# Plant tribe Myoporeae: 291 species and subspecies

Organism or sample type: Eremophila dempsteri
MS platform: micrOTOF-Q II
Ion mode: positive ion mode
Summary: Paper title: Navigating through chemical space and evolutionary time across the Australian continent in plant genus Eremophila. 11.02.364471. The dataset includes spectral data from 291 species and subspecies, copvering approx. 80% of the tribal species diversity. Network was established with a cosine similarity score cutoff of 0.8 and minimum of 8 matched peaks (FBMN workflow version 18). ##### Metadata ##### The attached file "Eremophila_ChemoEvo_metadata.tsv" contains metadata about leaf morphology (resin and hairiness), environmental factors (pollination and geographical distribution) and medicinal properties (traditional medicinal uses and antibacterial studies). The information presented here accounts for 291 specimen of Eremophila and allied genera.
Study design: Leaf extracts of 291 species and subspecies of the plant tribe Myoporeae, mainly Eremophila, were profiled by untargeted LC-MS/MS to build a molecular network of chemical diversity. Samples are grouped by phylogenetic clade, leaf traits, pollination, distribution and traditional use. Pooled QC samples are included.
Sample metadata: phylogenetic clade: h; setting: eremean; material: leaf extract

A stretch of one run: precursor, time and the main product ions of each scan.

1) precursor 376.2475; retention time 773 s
[208.1440,4]  [209.1309,43]  [210.1277,6]  [218.1331,6]  [219.1254,4]  [275.1801,19]  [276.1750,6]  [292.2022,67]  [293.1904,63]  [294.1985,9]  [302.1885,100]  [303.1956,16]  [304.1909,5]  [358.2514,17]  [358.3083,4]  [359.2626,5]

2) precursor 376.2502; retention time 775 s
[105.0688,5]  [209.1321,32]  [218.1339,6]  [219.1055,4]  [275.1745,10]  [276.2209,7]  [292.2055,53]  [293.1900,66]  [294.1896,22]  [302.1872,100]  [303.1929,17]  [358.2487,17]

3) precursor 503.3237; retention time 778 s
[149.0945,7]  [159.1175,9]  [179.1347,8]  [187.1517,8]  [205.1595,16]  [215.1512,7]  [219.1525,8]  [223.1659,8]  [233.1545,8]  [235.1667,15]  [243.1806,7]  [342.2467,7]  [385.2784,7]  [403.2996,8]  [405.3062,7]  [421.3065,55]  [422.3219,15]  [439.3244,52]  [440.3408,10]  [457.3319,100]  [458.3372,35]  [485.3120,15]

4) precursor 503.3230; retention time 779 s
[99.0866,8]  [121.0996,6]  [143.0895,5]  [187.1568,6]  [195.1414,7]  [203.1585,6]  [205.1552,9]  [217.1612,9]  [223.1657,5]  [235.1715,16]  [367.2555,5]  [385.2820,11]  [395.2876,8]  [403.3034,10]  [421.3077,38]  [422.3148,10]  [439.3222,49]  [440.3265,15]  [449.3183,8]  [457.3300,100]  [458.3369,37]  [485.3093,6]

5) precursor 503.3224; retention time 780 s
[95.0868,7]  [159.1280,6]  [175.1458,6]  [185.1317,5]  [189.1496,6]  [195.1389,6]  [201.1617,7]  [205.1590,9]  [217.1599,8]  [235.1699,17]  [249.1682,6]  [261.1903,7]  [385.2845,13]  [403.2972,6]  [421.3090,37]  [422.3074,12]  [425.3246,5]  [439.3212,47]  [440.3228,16]  [457.3317,100]  [458.3408,27]  [485.3170,7]

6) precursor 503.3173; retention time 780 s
[99.0530,7]  [99.0938,7]  [121.1006,8]  [187.1487,12]  [187.2034,8]  [195.1309,8]  [203.1421,7]  [205.1577,13]  [217.1598,7]  [235.1677,8]  [349.2838,11]  [385.2626,15]  [395.2839,12]  [403.3055,9]  [421.3124,28]  [422.3086,11]  [439.3196,62]  [440.3281,23]  [441.3454,10]  [457.3284,100]  [458.3378,34]  [459.3464,8]

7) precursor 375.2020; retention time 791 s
[95.0497,100]  [121.0965,51]  [135.1383,37]  [147.0816,55]  [192.1389,57]  [193.1249,47]  [201.1306,40]  [218.1300,47]  [290.0981,43]  [292.2066,63]  [293.1845,86]  [302.2080,97]

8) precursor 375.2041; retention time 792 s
[67.0518,25]  [83.0492,94]  [95.0501,100]  [113.0949,29]  [126.0987,21]  [133.1051,17]  [135.0835,18]  [145.0912,16]  [173.1337,37]  [177.1322,18]  [179.1705,16]  [191.1438,34]  [201.1266,78]  [208.1502,17]  [218.1428,17]  [219.1327,24]  [233.1546,16]  [292.1998,47]  [293.1928,45]  [302.1913,18]  [315.1992,50]  [316.1924,17]

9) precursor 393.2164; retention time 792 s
[67.0529,7]  [83.0505,9]  [95.0492,17]  [95.0896,6]  [113.0595,6]  [113.0958,5]  [119.0844,7]  [123.0961,5]  [133.1014,15]  [141.0610,5]  [167.1419,5]  [175.1509,9]  [191.1433,24]  [201.1288,23]  [209.1765,8]  [219.1390,13]  [237.1405,9]  [251.1799,7]  [297.1742,15]  [315.2018,9]  [376.2594,100]  [377.2624,33]

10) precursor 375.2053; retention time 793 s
[67.0541,12]  [83.0511,37]  [95.0508,100]  [95.0824,10]  [96.0535,9]  [113.0941,15]  [119.0838,9]  [145.1007,11]  [173.1323,16]  [175.1495,8]  [187.1133,9]  [191.1487,21]  [201.1281,54]  [207.1486,8]  [213.1269,8]  [231.1466,12]  [241.1938,14]  [269.1936,9]  [293.1900,12]  [297.1793,10]  [302.1825,17]  [315.1983,24]

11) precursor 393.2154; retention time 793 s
[85.0629,7]  [95.0498,32]  [111.0580,5]  [119.0864,7]  [133.1044,32]  [169.1344,5]  [173.1404,6]  [175.1446,9]  [185.1237,6]  [191.1456,34]  [201.1276,21]  [202.1275,7]  [203.1357,6]  [209.1570,8]  [219.1397,27]  [255.1639,9]  [259.1622,6]  [297.1735,27]  [298.1781,9]  [376.2590,100]  [377.2548,24]  [377.3185,6]

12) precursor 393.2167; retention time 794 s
[67.0540,16]  [95.0487,47]  [113.0930,10]  [119.0858,22]  [133.0995,44]  [173.1316,13]  [175.1455,34]  [191.1435,60]  [192.1444,13]  [201.1316,37]  [202.1319,15]  [209.1504,15]  [219.1423,58]  [220.1909,11]  [233.1562,11]  [251.1660,12]  [255.1668,20]  [297.1730,40]  [298.1786,12]  [315.1975,9]  [376.2611,100]  [377.2629,25]

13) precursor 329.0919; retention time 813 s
[263.1275,5]  [268.0736,54]  [269.0835,10]  [296.0694,100]  [297.0808,12]  [312.1556,6]  [314.0773,52]  [315.0827,9]

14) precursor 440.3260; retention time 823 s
[95.0856,5]  [107.0838,6]  [109.1081,5]  [119.0826,5]  [135.1169,5]  [191.1491,8]  [203.1800,100]  [204.1834,25]  [219.1771,6]  [221.1922,6]  [270.2067,6]  [344.6893,6]  [387.2886,7]  [405.2971,11]

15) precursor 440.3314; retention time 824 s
[95.0861,12]  [109.0982,7]  [109.9039,5]  [145.1046,5]  [167.1094,8]  [187.1772,5]  [189.1690,5]  [203.1808,100]  [204.1759,27]  [205.2075,5]  [217.1659,5]  [221.1572,5]  [235.1635,5]  [387.2952,7]  [405.3159,8]

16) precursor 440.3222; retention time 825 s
[95.0880,4]  [107.0864,5]  [135.1193,6]  [147.1147,5]  [150.1075,5]  [151.1166,5]  [161.1391,5]  [167.1093,6]  [185.1131,7]  [201.1571,4]  [203.1798,100]  [204.1864,13]  [387.3339,5]  [405.3068,11]

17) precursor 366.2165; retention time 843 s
[67.0513,8]  [91.0533,5]  [93.0709,12]  [95.0861,100]  [96.0923,6]  [105.0734,5]  [107.0459,7]  [107.0838,7]  [108.0797,5]  [109.0651,5]  [109.1030,25]  [119.0862,15]  [121.1010,13]  [135.0435,46]  [135.1175,12]  [136.0426,6]  [137.0974,46]  [138.1014,8]  [149.0616,9]  [149.0953,17]  [177.0912,60]  [178.1012,8]

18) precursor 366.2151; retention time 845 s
[93.0683,18]  [95.0467,12]  [95.0859,100]  [96.0891,7]  [107.0502,6]  [107.0893,11]  [109.1024,34]  [119.0885,15]  [121.0677,5]  [121.1011,18]  [135.0465,34]  [135.1119,8]  [136.0452,7]  [137.0962,48]  [138.0974,5]  [149.0565,18]  [149.0942,19]  [150.0952,5]  [153.0906,7]  [153.1275,9]  [177.0910,69]  [178.0991,13]

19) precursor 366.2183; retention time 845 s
[67.0516,7]  [93.0715,13]  [95.0869,100]  [96.0887,14]  [105.0691,6]  [107.0809,6]  [109.0709,9]  [109.1016,45]  [110.1017,6]  [119.0886,12]  [121.1053,7]  [135.0432,50]  [135.1176,11]  [136.0570,6]  [137.0967,29]  [149.0593,17]  [149.0938,21]  [153.0865,8]  [156.1145,5]  [177.0904,33]  [178.0951,14]  [219.1782,7]

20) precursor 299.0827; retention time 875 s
[109.0662,34]  [119.0867,50]  [199.1426,32]  [256.0756,91]  [257.0757,58]  [284.0718,100]  [285.0870,39]

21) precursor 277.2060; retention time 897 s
[67.0504,9]  [69.0681,9]  [77.0394,13]  [79.0547,45]  [80.0583,7]  [81.0712,12]  [91.0540,35]  [92.0588,7]  [93.0698,100]  [94.0728,8]  [95.0832,8]  [107.0856,35]  [109.1013,11]  [119.0822,11]  [121.0998,26]  [133.0801,6]  [135.1153,20]  [147.1196,6]  [149.1316,5]  [161.1331,9]

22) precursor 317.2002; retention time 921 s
[79.0576,5]  [81.0331,23]  [91.0528,7]  [93.0318,5]  [93.0710,12]  [95.0546,6]  [105.0745,8]  [107.0855,6]  [121.1008,17]  [122.1026,4]  [123.1138,6]  [131.0823,7]  [133.1068,9]  [134.1131,5]  [135.1046,4]  [149.0970,100]  [150.1007,18]  [151.1166,6]  [267.0723,5]

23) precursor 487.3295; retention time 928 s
[109.1011,7]  [119.0844,15]  [135.1206,12]  [175.1451,13]  [177.1622,11]  [187.1557,13]  [189.1662,24]  [190.1617,7]  [205.1585,19]  [207.1804,10]  [217.1632,7]  [219.1679,6]  [233.1494,10]  [235.1696,11]  [251.1637,100]  [252.1716,25]  [263.1616,12]  [405.3076,7]  [423.3280,20]  [441.3263,17]  [442.3458,9]  [487.3255,13]

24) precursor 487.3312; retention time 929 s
[95.0883,6]  [109.1059,6]  [119.0872,14]  [133.1021,7]  [163.1467,6]  [175.1528,5]  [177.1638,11]  [187.1483,13]  [189.1687,10]  [191.1763,6]  [205.1586,14]  [207.1723,12]  [217.1648,5]  [223.1699,8]  [233.1548,6]  [235.1691,6]  [251.1644,100]  [252.1706,14]  [423.3290,12]  [424.3297,8]  [441.3275,11]  [442.3398,8]

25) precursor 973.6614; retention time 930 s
[221.1529,5]  [223.1712,6]  [251.1711,21]  [252.1677,6]  [423.3194,15]  [433.3262,6]  [441.3468,40]  [442.3416,15]  [451.3177,23]  [469.3323,39]  [470.3333,15]  [470.4412,7]  [487.3438,100]  [487.5501,7]  [488.3446,30]  [489.3574,6]  [669.8477,10]  [881.5004,5]

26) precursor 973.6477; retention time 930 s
[177.1616,4]  [205.1557,3]  [223.1717,4]  [249.1524,3]  [251.1720,15]  [405.3117,4]  [423.3182,9]  [441.3358,28]  [441.4609,3]  [442.3161,5]  [442.3518,7]  [451.3166,14]  [452.3103,5]  [469.3328,32]  [470.3324,13]  [471.3302,4]  [487.3440,100]  [488.3493,25]  [489.3673,4]

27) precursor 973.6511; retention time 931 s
[205.1626,3]  [223.1720,4]  [235.1744,3]  [251.1654,18]  [261.2065,4]  [299.2202,3]  [393.2563,3]  [423.3536,7]  [433.3091,3]  [441.3380,21]  [441.4804,3]  [442.3429,12]  [451.3215,12]  [451.4021,3]  [469.3391,30]  [470.3329,17]  [471.3327,4]  [487.3416,100]  [488.3466,33]  [489.3506,6]

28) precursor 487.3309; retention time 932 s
[109.1021,4]  [119.0836,8]  [135.1183,4]  [147.1140,6]  [175.1477,7]  [177.1652,18]  [187.1528,9]  [189.1658,12]  [205.1583,15]  [207.1749,12]  [217.1638,5]  [219.1738,5]  [223.1733,6]  [231.1745,4]  [233.1626,7]  [235.1738,5]  [251.1658,100]  [252.1673,15]  [423.3289,16]  [424.3281,5]  [441.3365,16]  [442.3448,7]

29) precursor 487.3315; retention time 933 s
[119.0866,7]  [135.1204,5]  [147.1172,5]  [175.1469,12]  [177.1651,15]  [187.1489,12]  [189.1627,14]  [203.1809,4]  [205.1591,17]  [207.1749,10]  [217.1599,5]  [223.1713,8]  [231.1792,5]  [233.1570,7]  [235.1642,6]  [251.1665,100]  [252.1695,15]  [405.3150,5]  [423.3318,16]  [424.3269,7]  [441.3471,14]  [442.3258,7]

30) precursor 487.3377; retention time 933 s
[119.0865,10]  [121.1053,4]  [133.1119,5]  [147.1226,5]  [175.1502,9]  [177.1623,12]  [187.1525,9]  [189.1656,11]  [201.1630,6]  [205.1615,13]  [207.1736,10]  [217.1593,4]  [223.1687,7]  [233.1563,8]  [235.1688,4]  [251.1650,100]  [252.1670,13]  [423.3278,16]  [424.3292,5]  [441.3376,15]  [442.3349,5]  [469.3345,5]
